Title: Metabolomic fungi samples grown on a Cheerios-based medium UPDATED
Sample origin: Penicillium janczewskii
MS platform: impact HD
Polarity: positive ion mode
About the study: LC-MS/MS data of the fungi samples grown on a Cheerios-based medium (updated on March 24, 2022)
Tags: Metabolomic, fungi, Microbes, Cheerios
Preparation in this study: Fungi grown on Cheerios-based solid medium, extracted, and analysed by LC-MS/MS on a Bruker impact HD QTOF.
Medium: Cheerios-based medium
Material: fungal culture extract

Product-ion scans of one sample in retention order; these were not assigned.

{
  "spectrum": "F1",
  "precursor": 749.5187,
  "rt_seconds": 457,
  "m_z": [123.042,124.046,137.055,181.084,197.078,209.079,221.116,237.109,251.125,253.099,253.140,255.118,267.122,293.134,293.181,295.155,309.168,313.165,329.157,341.155,355.175,381.184,385.183,387.201,399.198,419.210,427.224,459.223,691.441,692.445,693.455,694.462,695.461,747.399,747.503,749.517],
  "RelativeIntensity": [1,1,1,1,1,1,1,1,1,1,1,1,1,1,1,1,1,1,1,1,1,1,1,1,1,1,1,1,1,1,3,1,1,1,18,100]
}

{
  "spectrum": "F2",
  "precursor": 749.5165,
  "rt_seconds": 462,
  "m_z": [123.041,137.058,179.070,181.083,197.076,209.077,211.093,219.131,221.113,223.095,237.109,251.125,253.101,253.141,255.120,267.122,271.114,293.136,295.156,313.159,325.162,329.159,365.195,367.172,369.186,383.163,385.183,387.204,399.202,419.195,427.225,443.226,693.450,747.381,747.494,749.517],
  "RelativeIntensity": [4,6,3,3,3,2,2,2,2,3,3,2,2,2,5,2,3,2,3,2,2,3,2,2,3,2,4,4,2,2,2,4,4,3,13,100]
}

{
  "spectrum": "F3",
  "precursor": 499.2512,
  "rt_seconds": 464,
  "m_z": [121.061,123.041,137.057,139.072,151.073,164.080,177.088,179.068,181.083,183.063,193.084,195.099,197.079,209.079,211.094,221.114,223.092,235.132,237.112,251.128,253.103,253.141,255.122,267.122,269.134,295.152,307.151,309.137,309.167,311.148,313.166,325.159,367.172,369.191,497.236,499.255],
  "RelativeIntensity": [30,100,38,35,19,20,21,24,88,21,31,36,38,52,18,20,41,40,57,37,26,32,39,24,21,34,29,18,17,19,17,21,32,29,27,20]
}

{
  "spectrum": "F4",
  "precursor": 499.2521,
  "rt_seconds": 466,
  "m_z": [121.063,122.096,123.041,137.057,163.071,164.081,177.086,179.071,179.104,181.083,183.060,193.082,195.100,197.079,209.078,221.112,223.095,235.132,237.110,237.148,239.089,239.128,251.127,253.105,253.140,255.120,267.119,293.137,295.152,296.151,309.169,311.147,367.172,369.188,497.232,499.251],
  "RelativeIntensity": [19,19,100,46,16,21,21,33,36,81,27,37,50,18,52,20,29,56,62,19,16,23,24,23,18,52,20,19,28,16,24,22,19,34,21,37]
}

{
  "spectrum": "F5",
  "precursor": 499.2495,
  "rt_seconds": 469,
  "m_z": [123.042,123.078,137.057,164.081,165.051,179.068,179.104,181.084,183.063,191.066,193.081,195.101,197.076,209.079,211.093,221.120,223.093,235.129,237.108,237.148,239.086,251.127,253.104,255.120,267.119,281.104,281.134,293.134,295.153,309.168,311.142,311.189,313.158,367.172,369.189,497.275],
  "RelativeIntensity": [100,15,43,14,14,40,42,81,16,15,26,30,27,32,21,14,22,26,54,13,16,27,28,37,24,14,16,15,32,19,14,16,16,20,27,17]
}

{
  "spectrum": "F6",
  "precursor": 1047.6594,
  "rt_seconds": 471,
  "m_z": [122.103,123.040,125.019,155.071,179.067,195.101,211.088,251.133,253.107,297.136,325.164,367.206,369.227,397.181,441.203,441.244,495.206,499.217,529.258,543.289,559.272,598.254,613.287,647.277,991.600,992.597,1047.660],
  "RelativeIntensity": [1,1,1,1,1,1,1,1,1,1,1,1,1,1,1,1,1,1,1,1,1,1,1,1,2,1,100]
}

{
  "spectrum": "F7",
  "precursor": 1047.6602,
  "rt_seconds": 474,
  "m_z": [123.041,137.058,153.049,165.048,179.069,179.107,195.100,197.076,237.115,313.147,325.149,369.173,385.182,527.247,541.264,551.252,555.276,917.532,991.595,993.628,1047.659],
  "RelativeIntensity": [1,1,1,1,1,1,1,1,1,1,1,1,1,1,1,1,1,1,2,1,100]
}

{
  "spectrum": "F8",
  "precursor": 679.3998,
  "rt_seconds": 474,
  "m_z": [123.040,137.057,181.081,195.099,197.079,209.076,237.106,255.118,267.123,295.155,311.147,313.108,325.163,329.160,337.129,337.162,339.141,341.102,341.159,342.108,343.118,344.122,363.179,677.486,679.403],
  "RelativeIntensity": [5,2,6,3,2,3,3,5,2,2,2,3,3,3,2,3,2,100,2,23,15,3,3,4,20]
}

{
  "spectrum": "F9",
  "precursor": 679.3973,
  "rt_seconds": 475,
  "m_z": [123.040,137.057,145.101,147.116,179.066,181.083,195.101,197.079,209.078,221.114,235.129,237.106,255.118,279.127,295.154,305.138,309.127,313.106,325.161,329.158,337.289,341.101,342.105,343.116,344.121,677.447,677.481,679.397],
  "RelativeIntensity": [7,2,3,2,3,2,2,4,3,2,3,3,2,2,2,2,3,5,2,2,3,100,20,14,4,3,3,23]
}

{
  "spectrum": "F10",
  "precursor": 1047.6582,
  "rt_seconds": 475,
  "m_z": [123.042,164.084,177.085,195.099,197.078,211.086,237.102,253.111,267.124,293.127,311.139,311.183,323.105,351.167,371.163,383.157,403.198,497.256,539.290,635.333,991.594,1047.659],
  "RelativeIntensity": [1,1,1,2,2,1,1,2,1,1,1,1,1,2,1,1,1,1,1,1,2,100]
}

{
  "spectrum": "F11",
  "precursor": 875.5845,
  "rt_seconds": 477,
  "m_z": [123.041,137.056,138.065,179.069,179.106,181.084,197.076,209.080,237.112,237.144,253.108,253.135,255.118,283.106,295.151,307.152,325.167,329.158,369.183,381.190,387.196,409.222,421.219,439.233,441.209,443.223,455.231,483.218,485.242,489.231,499.248,515.243,819.525,873.445,873.569,875.584],
  "RelativeIntensity": [2,3,1,1,1,1,2,3,1,1,2,1,2,1,1,1,1,1,2,1,1,1,1,1,1,1,1,1,1,1,1,1,2,1,14,100]
}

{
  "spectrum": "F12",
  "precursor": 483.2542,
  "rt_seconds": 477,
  "m_z": [121.060,122.096,123.040,137.058,163.071,165.052,165.089,177.088,179.066,179.105,181.082,193.083,195.098,197.077,209.077,221.114,223.094,235.096,235.131,237.109,239.092,251.088,253.102,253.141,255.122,265.104,267.118,277.140,291.158,293.134,295.152,351.174,353.157,353.193,481.277,483.256],
  "RelativeIntensity": [22,67,100,34,17,14,14,14,28,21,57,29,33,20,31,26,43,20,21,79,20,17,24,18,19,17,38,16,14,30,33,48,16,16,22,33]
}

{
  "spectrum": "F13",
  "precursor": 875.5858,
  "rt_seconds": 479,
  "m_z": [122.031,123.041,137.058,164.076,177.090,181.082,193.081,195.099,197.080,209.078,223.095,237.109,239.088,251.125,253.107,255.120,267.124,309.166,311.143,325.164,385.185,399.195,415.195,425.211,431.199,443.214,455.233,457.204,459.216,473.233,485.248,515.243,819.522,873.438,873.571,875.588],
  "RelativeIntensity": [1,3,4,1,1,2,1,2,2,2,2,2,1,1,2,2,2,1,1,2,2,1,1,1,1,1,1,2,2,1,1,1,2,1,9,100]
}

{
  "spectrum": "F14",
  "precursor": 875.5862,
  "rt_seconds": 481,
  "m_z": [123.041,137.057,151.075,164.079,179.067,181.083,183.063,193.087,197.079,209.079,211.096,223.096,237.112,239.092,239.126,251.129,253.103,255.121,267.122,293.134,309.165,311.149,329.155,369.150,369.190,387.199,413.175,439.232,443.224,459.225,483.204,499.251,515.254,821.543,873.571,875.585],
  "RelativeIntensity": [7,4,2,3,2,4,2,2,3,2,2,3,2,2,2,2,2,3,2,2,2,2,2,2,2,2,2,2,3,3,2,2,2,2,12,100]
}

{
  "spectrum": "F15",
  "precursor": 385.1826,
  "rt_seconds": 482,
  "m_z": [95.046,121.063,123.040,125.020,135.077,137.056,138.063,139.074,163.072,164.084,165.053,179.068,179.106,181.084,183.063,193.082,195.099,197.079,209.078,217.102,221.115,223.089,225.075,237.107,251.128,253.103,255.119,256.123,279.122,295.154,311.153,323.147,382.354,383.128,383.207,385.186],
  "RelativeIntensity": [6,33,43,5,8,16,13,6,11,11,8,16,8,36,49,6,12,17,10,9,12,9,11,11,7,7,100,14,6,10,6,6,6,14,13,14]
}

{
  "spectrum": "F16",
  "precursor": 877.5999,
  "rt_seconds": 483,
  "m_z": [123.041,137.057,181.084,183.063,195.099,209.077,211.092,223.095,235.135,237.110,251.117,253.107,255.120,267.116,269.138,283.119,291.158,295.152,311.146,313.161,325.160,329.154,383.205,397.184,443.228,459.225,461.236,471.227,485.238,499.248,819.532,821.532,873.577,874.572,875.584,877.598],
  "RelativeIntensity": [3,3,2,1,2,3,2,2,1,2,1,2,2,1,2,1,2,1,1,1,2,1,1,1,2,1,2,1,1,1,1,1,2,3,38,100]
}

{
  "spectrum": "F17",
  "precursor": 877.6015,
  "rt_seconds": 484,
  "m_z": [123.040,181.081,195.101,197.080,198.080,209.078,211.093,221.117,235.094,235.131,237.109,251.125,253.099,253.137,255.122,256.124,267.123,269.137,277.140,283.114,314.168,329.158,353.197,403.192,431.191,439.229,443.230,455.218,459.215,461.238,467.254,821.534,875.404,875.451,875.586,877.601],
  "RelativeIntensity": [4,2,1,1,1,3,2,1,1,1,3,2,1,1,4,1,2,1,1,1,1,2,1,1,1,1,2,1,2,1,1,1,1,2,23,100]
}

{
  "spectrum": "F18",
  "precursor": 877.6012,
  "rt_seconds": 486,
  "m_z": [123.041,137.059,179.065,181.082,195.097,197.080,209.072,209.113,223.092,237.112,251.123,253.104,255.120,267.121,281.136,283.112,309.161,311.149,329.153,353.193,383.167,387.204,403.189,415.191,425.220,439.229,441.215,443.227,459.215,471.218,473.232,483.257,489.234,821.540,875.590,877.601],
  "RelativeIntensity": [2,2,1,3,2,3,2,1,2,3,2,2,3,2,1,2,1,1,2,2,1,2,2,1,2,1,1,2,2,2,2,2,2,3,19,100]
}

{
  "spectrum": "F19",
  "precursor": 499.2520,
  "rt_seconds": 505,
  "m_z": [121.062,123.043,137.057,177.090,179.068,179.103,181.085,183.061,193.084,195.101,197.079,209.081,211.093,221.113,223.095,235.134,237.111,237.144,239.086,251.094,251.126,253.105,253.142,255.122,265.107,267.118,269.137,277.137,279.125,283.116,295.153,309.169,313.162,367.175,497.270,499.250],
  "RelativeIntensity": [46,93,60,34,31,38,87,31,57,82,48,51,32,32,45,41,100,26,39,32,34,35,25,33,34,39,24,25,26,27,40,37,26,49,37,54]
}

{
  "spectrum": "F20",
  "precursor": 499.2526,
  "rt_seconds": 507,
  "m_z": [121.063,123.042,137.056,138.063,163.072,164.082,169.047,177.090,179.070,179.106,181.083,183.064,193.083,195.099,197.078,209.081,221.115,223.096,235.131,237.110,239.089,251.125,253.106,253.138,255.122,269.136,293.138,293.173,295.156,297.132,309.171,311.145,339.138,367.170,497.269,499.256],
  "RelativeIntensity": [21,79,22,22,28,29,19,28,19,24,100,22,45,78,29,42,28,45,41,78,28,37,45,19,52,14,21,15,37,21,39,18,17,20,26,41]
}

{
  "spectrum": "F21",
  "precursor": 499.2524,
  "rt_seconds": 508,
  "m_z": [121.062,123.042,137.057,139.075,163.074,165.052,177.091,179.067,179.103,181.084,183.064,193.082,195.101,197.077,209.082,211.094,221.117,223.094,235.131,237.109,239.086,239.127,249.109,251.124,253.101,255.121,267.121,277.137,293.140,295.158,309.168,367.177,367.206,369.188,497.276,499.253],
  "RelativeIntensity": [14,100,40,16,16,13,15,16,26,55,14,27,30,21,27,18,21,45,28,64,18,15,12,34,17,41,17,12,12,20,28,15,12,16,15,12]
}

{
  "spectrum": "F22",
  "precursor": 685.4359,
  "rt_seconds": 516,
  "m_z": [685.435],
  "RelativeIntensity": [100]
}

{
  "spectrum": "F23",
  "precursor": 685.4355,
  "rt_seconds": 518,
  "m_z": [685.435],
  "RelativeIntensity": [100]
}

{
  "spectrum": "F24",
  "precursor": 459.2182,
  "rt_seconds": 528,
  "m_z": [95.048,121.064,123.041,124.047,137.058,138.065,139.038,177.084,179.069,181.081,182.085,183.061,195.099,196.102,197.075,209.077,211.092,224.092,237.106,237.145,239.085,251.127,253.101,255.119,256.119,269.137,293.173,295.107,313.165,325.163,329.159,353.153,403.209,457.238,457.272,457.348],
  "RelativeIntensity": [6,6,44,5,20,8,6,5,8,35,9,18,14,6,14,7,10,6,6,8,9,5,11,26,7,25,5,6,6,8,13,5,7,8,6,100]
}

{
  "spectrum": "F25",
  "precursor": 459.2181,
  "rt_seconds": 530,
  "m_z": [121.062,123.040,124.045,137.057,138.062,165.049,177.091,179.067,179.100,180.076,181.082,183.063,193.087,195.100,197.077,197.112,198.083,209.078,221.076,225.073,235.132,237.110,239.085,251.088,251.122,255.119,267.114,268.121,269.134,277.177,296.151,326.169,329.160,403.310,457.264,457.348],
  "RelativeIntensity": [15,34,5,21,6,5,12,11,6,8,26,26,6,10,25,5,5,11,9,7,9,7,6,8,14,36,11,5,23,5,6,7,9,8,7,100]
}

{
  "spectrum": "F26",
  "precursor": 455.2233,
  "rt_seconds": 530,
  "m_z": [121.063,123.042,137.057,138.064,139.072,179.067,181.083,183.062,193.081,195.099,197.079,205.083,209.078,210.086,211.092,223.094,235.130,237.110,249.106,251.085,251.124,253.107,253.141,255.120,265.140,267.119,281.133,283.116,293.172,295.152,307.153,323.144,325.165,453.204,453.247,455.222],
  "RelativeIntensity": [36,100,41,18,15,48,48,26,34,31,39,20,97,16,22,35,34,59,21,19,21,19,16,30,15,36,17,18,19,28,20,21,18,30,29,24]
}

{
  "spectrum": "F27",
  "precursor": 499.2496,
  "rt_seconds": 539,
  "m_z": [123.040,137.057,163.073,164.079,177.088,179.068,179.106,181.083,183.059,193.081,195.098,197.078,209.078,221.112,223.092,235.129,237.111,239.124,251.123,253.103,253.137,255.120,267.118,279.154,281.139,293.131,295.151,309.129,309.168,311.144,311.182,325.159,353.193,369.186,497.273,499.248],
  "RelativeIntensity": [100,59,18,22,24,20,13,51,15,24,59,19,38,19,33,26,54,15,20,26,30,43,25,13,19,16,30,19,36,17,15,12,19,26,16,28]
}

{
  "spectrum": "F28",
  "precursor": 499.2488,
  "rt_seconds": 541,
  "m_z": [121.061,123.041,137.056,139.073,164.079,177.087,179.065,179.105,181.083,183.065,193.082,195.100,197.080,209.077,223.093,235.130,237.109,237.147,239.086,239.123,251.089,251.124,251.163,253.104,255.121,267.123,277.137,279.120,293.134,295.149,309.167,367.170,369.189,497.235,497.270,499.249],
  "RelativeIntensity": [73,100,84,24,26,34,67,38,86,39,44,82,52,56,79,30,90,35,32,26,32,43,24,40,69,28,24,31,24,48,41,25,29,33,35,39]
}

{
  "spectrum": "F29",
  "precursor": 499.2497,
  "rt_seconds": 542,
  "m_z": [121.062,123.041,125.021,137.057,138.061,164.080,165.050,177.087,179.068,179.105,181.084,183.063,193.084,195.099,197.078,209.080,221.116,223.093,225.074,235.128,237.110,251.086,251.122,253.106,255.123,267.115,295.149,297.131,307.151,311.142,325.165,335.184,367.170,369.189,497.234,499.254],
  "RelativeIntensity": [13,100,16,49,13,14,12,20,29,17,87,20,22,37,26,48,23,38,13,24,39,17,29,14,43,21,32,20,13,13,21,14,16,26,20,25]
}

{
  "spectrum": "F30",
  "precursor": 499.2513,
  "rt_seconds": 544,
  "m_z": [121.061,123.041,124.047,137.058,163.074,164.081,177.089,179.067,179.101,181.047,181.083,183.063,193.085,195.099,197.079,209.078,209.117,223.094,235.094,235.129,237.110,249.113,251.126,253.105,253.140,255.120,267.119,281.134,293.136,295.152,309.169,311.148,337.157,369.188,497.279,499.254],
  "RelativeIntensity": [26,100,14,47,14,16,22,27,23,17,89,31,23,60,48,39,15,36,16,20,60,14,32,29,14,56,14,15,20,40,23,15,14,18,26,26]
}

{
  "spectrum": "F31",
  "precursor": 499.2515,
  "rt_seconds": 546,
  "m_z": [123.040,137.058,138.063,139.070,164.080,165.052,177.091,179.070,179.104,181.083,183.062,193.083,195.100,197.078,209.078,221.115,223.094,235.132,237.110,238.114,251.088,251.125,253.103,255.118,267.121,279.119,293.139,293.172,295.152,309.170,325.162,351.178,367.178,369.190,497.243,497.276],
  "RelativeIntensity": [100,48,18,20,20,19,20,28,19,67,14,25,43,36,34,17,28,25,51,14,24,40,19,32,27,16,15,14,22,23,22,15,16,15,18,16]
}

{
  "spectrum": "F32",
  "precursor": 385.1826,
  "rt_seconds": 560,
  "m_z": [95.084,97.068,121.062,123.043,123.078,125.024,132.011,135.042,137.057,139.073,142.976,155.063,169.014,176.003,181.086,183.063,190.004,194.996,195.100,197.078,199.024,237.109,253.102,255.121,256.124,257.039,311.144,312.044,313.105,325.052,325.092,327.071,339.069,353.081,368.111,383.132],
  "RelativeIntensity": [6,7,12,19,6,7,6,7,27,10,6,6,9,8,18,6,6,7,11,7,7,18,7,27,12,9,7,7,7,9,7,18,7,17,20,100]
}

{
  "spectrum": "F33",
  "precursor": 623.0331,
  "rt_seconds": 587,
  "m_z": [181.082,269.939,285.952,290.924,331.950,349.971,351.961,353.948,373.963,393.975,395.967,413.978,414.963,415.972,455.986,456.988,457.990,475.995,477.987,478.990,540.005,541.002,542.005,558.017,623.034],
  "RelativeIntensity": [4,5,4,5,5,4,7,5,5,9,4,7,3,8,6,4,5,15,30,6,67,9,3,27,100]
}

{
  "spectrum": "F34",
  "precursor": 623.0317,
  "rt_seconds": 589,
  "m_z": [244.924,245.937,287.949,289.943,290.934,291.934,331.954,351.971,352.943,353.956,373.964,391.975,393.974,395.964,413.974,415.969,455.986,456.999,457.985,475.997,477.990,540.006,541.019,558.013,602.017,623.034],
  "RelativeIntensity": [4,5,4,5,5,6,6,4,5,10,5,5,13,5,11,8,18,4,8,11,33,81,7,20,5,100]
}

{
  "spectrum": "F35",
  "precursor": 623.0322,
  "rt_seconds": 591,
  "m_z": [168.001,247.930,266.926,289.944,331.956,333.950,351.960,353.959,393.968,395.969,413.978,415.979,455.988,457.986,475.996,476.998,477.989,478.979,540.006,541.004,558.014,559.014,623.032],
  "RelativeIntensity": [4,6,4,7,12,6,5,5,12,8,13,10,16,9,24,5,39,6,97,7,30,7,100]
}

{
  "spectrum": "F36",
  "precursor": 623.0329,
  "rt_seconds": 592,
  "m_z": [204.969,247.930,274.935,289.944,291.934,331.954,349.959,351.957,353.957,373.965,391.971,393.970,395.970,411.984,413.977,415.980,416.962,455.988,475.993,477.988,478.993,538.006,540.005,541.012,542.011,558.015,623.033],
  "RelativeIntensity": [4,5,5,6,5,7,5,5,4,4,4,25,4,5,12,9,4,13,18,33,5,4,87,8,5,32,100]
}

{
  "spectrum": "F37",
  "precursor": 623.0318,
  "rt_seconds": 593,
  "m_z": [125.990,245.930,269.933,287.947,289.942,290.927,329.964,331.951,349.969,351.959,352.949,353.952,373.966,393.970,395.970,411.986,413.976,415.970,416.954,455.986,457.981,475.994,476.986,477.988,540.006,541.009,558.013,623.033],
  "RelativeIntensity": [7,4,7,4,7,7,4,7,3,6,4,7,6,22,6,4,13,9,4,16,7,27,4,41,100,11,33,88]
}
